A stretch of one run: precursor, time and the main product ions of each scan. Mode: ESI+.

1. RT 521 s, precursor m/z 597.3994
| m/z | rel. int. |
|---|---|
| 81.0338 | 2 |
| 87.0450 | 3 |
| 107.0891 | 2 |
| 115.0772 | 4 |
| 147.1197 | 2 |
| 239.0167 | 2 |
| 252.1553 | 2 |
| 261.1729 | 3 |
| 447.3040 | 2 |
| 574.3997 | 8 |
| 574.8971 | 4 |
| 575.4017 | 2 |
| 595.3653 | 2 |
| 595.4266 | 4 |
| 597.4012 | 100 |

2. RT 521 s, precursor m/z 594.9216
| m/z | rel. int. |
|---|---|
| 87.0464 | 100 |
| 99.0822 | 58 |
| 117.0917 | 32 |
| 157.1251 | 39 |
| 200.1213 | 30 |
| 447.2961 | 40 |
| 563.3768 | 43 |
| 574.3887 | 52 |
| 574.9000 | 38 |
| 591.3862 | 31 |
| 591.4305 | 32 |

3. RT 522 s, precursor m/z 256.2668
| m/z | rel. int. |
|---|---|
| 69.0710 | 5 |
| 70.0669 | 15 |
| 83.0863 | 6 |
| 84.0823 | 17 |
| 85.0849 | 5 |
| 97.1024 | 8 |
| 238.2546 | 18 |
| 239.2611 | 5 |
| 256.2665 | 100 |

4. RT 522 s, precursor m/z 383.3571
| m/z | rel. int. |
|---|---|
| 109.1028 | 100 |
| 110.1054 | 12 |
| 129.0503 | 15 |
| 381.1345 | 5 |
| 381.3352 | 25 |

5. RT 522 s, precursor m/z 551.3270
| m/z | rel. int. |
|---|---|
| 421.1862 | 6 |
| 449.2571 | 8 |
| 451.2766 | 4 |
| 477.2495 | 5 |
| 495.2608 | 9 |
| 549.3892 | 9 |
| 551.3280 | 100 |

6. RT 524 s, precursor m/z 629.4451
| m/z | rel. int. |
|---|---|
| 81.0332 | 4 |
| 97.0655 | 9 |
| 99.0815 | 10 |
| 115.0773 | 100 |
| 117.0921 | 22 |
| 156.0990 | 9 |
| 157.1244 | 6 |
| 173.1184 | 7 |
| 185.1235 | 5 |
| 231.1600 | 7 |
| 233.1803 | 9 |
| 255.1572 | 6 |
| 267.0173 | 9 |
| 311.1890 | 15 |
| 313.0192 | 6 |
| 329.2009 | 13 |
| 359.0374 | 4 |
| 369.2307 | 9 |
| 379.3403 | 4 |
| 387.2420 | 21 |
| 389.2552 | 6 |
| 427.2728 | 5 |
| 445.2817 | 21 |
| 446.2797 | 4 |
| 485.3172 | 5 |
| 503.3259 | 8 |
| 561.3651 | 4 |
| 561.3973 | 4 |
| 563.3848 | 4 |
| 601.3948 | 4 |
| 619.4118 | 8 |
| 620.4175 | 5 |
| 621.4231 | 4 |
| 626.4254 | 5 |
| 627.4221 | 7 |
| 627.9170 | 4 |

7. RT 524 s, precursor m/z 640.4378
| m/z | rel. int. |
|---|---|
| 81.0308 | 2 |
| 97.0659 | 1 |
| 99.0837 | 1 |
| 115.0768 | 8 |
| 117.0919 | 3 |
| 177.1120 | 1 |
| 185.1175 | 1 |
| 233.1785 | 1 |
| 311.1847 | 2 |
| 325.2026 | 4 |
| 331.2095 | 1 |
| 337.1070 | 3 |
| 338.1130 | 1 |
| 365.3495 | 1 |
| 369.2278 | 2 |
| 387.2382 | 2 |
| 445.2963 | 2 |
| 503.3301 | 1 |
| 505.3402 | 2 |
| 563.3911 | 2 |
| 620.4203 | 1 |
| 621.4377 | 1 |
| 637.4286 | 2 |
| 638.4162 | 1 |
| 640.4372 | 100 |

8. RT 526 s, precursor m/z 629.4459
| m/z | rel. int. |
|---|---|
| 81.0319 | 6 |
| 97.0664 | 12 |
| 99.0834 | 10 |
| 115.0769 | 100 |
| 116.0798 | 13 |
| 117.0941 | 10 |
| 149.0627 | 4 |
| 156.0966 | 4 |
| 157.1214 | 5 |
| 173.1185 | 6 |
| 175.1352 | 7 |
| 185.1219 | 5 |
| 215.1646 | 4 |
| 231.1611 | 7 |
| 233.1726 | 4 |
| 269.1389 | 5 |
| 289.2085 | 4 |
| 311.1855 | 17 |
| 329.1966 | 12 |
| 355.0676 | 5 |
| 369.2273 | 10 |
| 387.2388 | 18 |
| 388.2360 | 4 |
| 445.2844 | 21 |
| 501.3223 | 4 |
| 503.3277 | 13 |
| 561.3681 | 9 |
| 601.3984 | 4 |
| 619.4199 | 4 |
| 621.4263 | 4 |
| 626.4165 | 16 |
| 626.9202 | 18 |
| 627.4485 | 15 |

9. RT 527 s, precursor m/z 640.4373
| m/z | rel. int. |
|---|---|
| 89.0609 | 2 |
| 115.0762 | 12 |
| 133.0885 | 3 |
| 156.0960 | 4 |
| 185.1180 | 3 |
| 283.2784 | 2 |
| 305.1595 | 3 |
| 311.2957 | 3 |
| 325.2035 | 15 |
| 337.1094 | 12 |
| 387.2377 | 2 |
| 445.2893 | 3 |
| 590.8841 | 3 |
| 637.4698 | 2 |
| 640.4378 | 100 |

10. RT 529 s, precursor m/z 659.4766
| m/z | rel. int. |
|---|---|
| 59.0531 | 7 |
| 81.0308 | 7 |
| 87.0453 | 8 |
| 99.0832 | 22 |
| 108.0866 | 11 |
| 115.0751 | 14 |
| 117.0927 | 100 |
| 157.1042 | 11 |
| 157.1241 | 23 |
| 175.1354 | 58 |
| 186.1261 | 11 |
| 215.1523 | 7 |
| 233.1787 | 23 |
| 313.2028 | 18 |
| 331.2147 | 12 |
| 371.2474 | 12 |
| 387.2366 | 7 |
| 389.2565 | 44 |
| 390.2479 | 8 |
| 429.2971 | 6 |
| 447.3009 | 36 |
| 448.3008 | 13 |
| 487.3278 | 14 |
| 503.3313 | 7 |
| 505.3399 | 29 |
| 506.3466 | 11 |
| 545.3777 | 15 |
| 563.3817 | 33 |
| 564.3939 | 7 |
| 621.4294 | 16 |
| 622.4350 | 15 |
| 656.4488 | 7 |
| 656.9414 | 9 |
| 657.4663 | 7 |
| 657.4987 | 12 |

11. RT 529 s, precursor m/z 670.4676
| m/z | rel. int. |
|---|---|
| 81.0335 | 1 |
| 87.0455 | 1 |
| 117.0921 | 4 |
| 157.1080 | 1 |
| 157.1270 | 1 |
| 175.1352 | 3 |
| 186.1289 | 2 |
| 233.1764 | 2 |
| 255.1611 | 1 |
| 291.2176 | 1 |
| 313.2058 | 1 |
| 325.2058 | 1 |
| 331.2130 | 1 |
| 365.1414 | 1 |
| 371.2433 | 1 |
| 389.2564 | 3 |
| 429.2904 | 1 |
| 447.3008 | 3 |
| 448.3024 | 1 |
| 503.3233 | 1 |
| 505.3420 | 2 |
| 561.3773 | 1 |
| 563.3885 | 3 |
| 621.4291 | 2 |
| 622.4332 | 1 |
| 667.4604 | 1 |
| 667.5160 | 1 |
| 668.4781 | 1 |
| 670.4681 | 100 |

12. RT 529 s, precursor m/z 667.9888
| m/z | rel. int. |
|---|---|
| 81.0326 | 12 |
| 99.0814 | 25 |
| 108.0887 | 18 |
| 115.0771 | 15 |
| 117.0934 | 100 |
| 157.1068 | 43 |
| 157.1243 | 30 |
| 175.1351 | 100 |
| 176.1360 | 11 |
| 186.1268 | 42 |
| 233.1768 | 52 |
| 283.2637 | 13 |
| 291.2236 | 13 |
| 313.2072 | 30 |
| 314.2093 | 12 |
| 325.2040 | 13 |
| 331.2116 | 21 |
| 337.1136 | 13 |
| 365.1421 | 21 |
| 389.2552 | 54 |
| 390.2624 | 23 |
| 429.2865 | 18 |
| 447.3004 | 49 |
| 448.3074 | 17 |
| 487.3250 | 17 |
| 505.3435 | 42 |
| 563.3861 | 57 |
| 564.3920 | 19 |
| 621.4315 | 30 |
| 665.4338 | 20 |

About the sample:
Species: Homo sapiens
MS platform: maXis
Preparation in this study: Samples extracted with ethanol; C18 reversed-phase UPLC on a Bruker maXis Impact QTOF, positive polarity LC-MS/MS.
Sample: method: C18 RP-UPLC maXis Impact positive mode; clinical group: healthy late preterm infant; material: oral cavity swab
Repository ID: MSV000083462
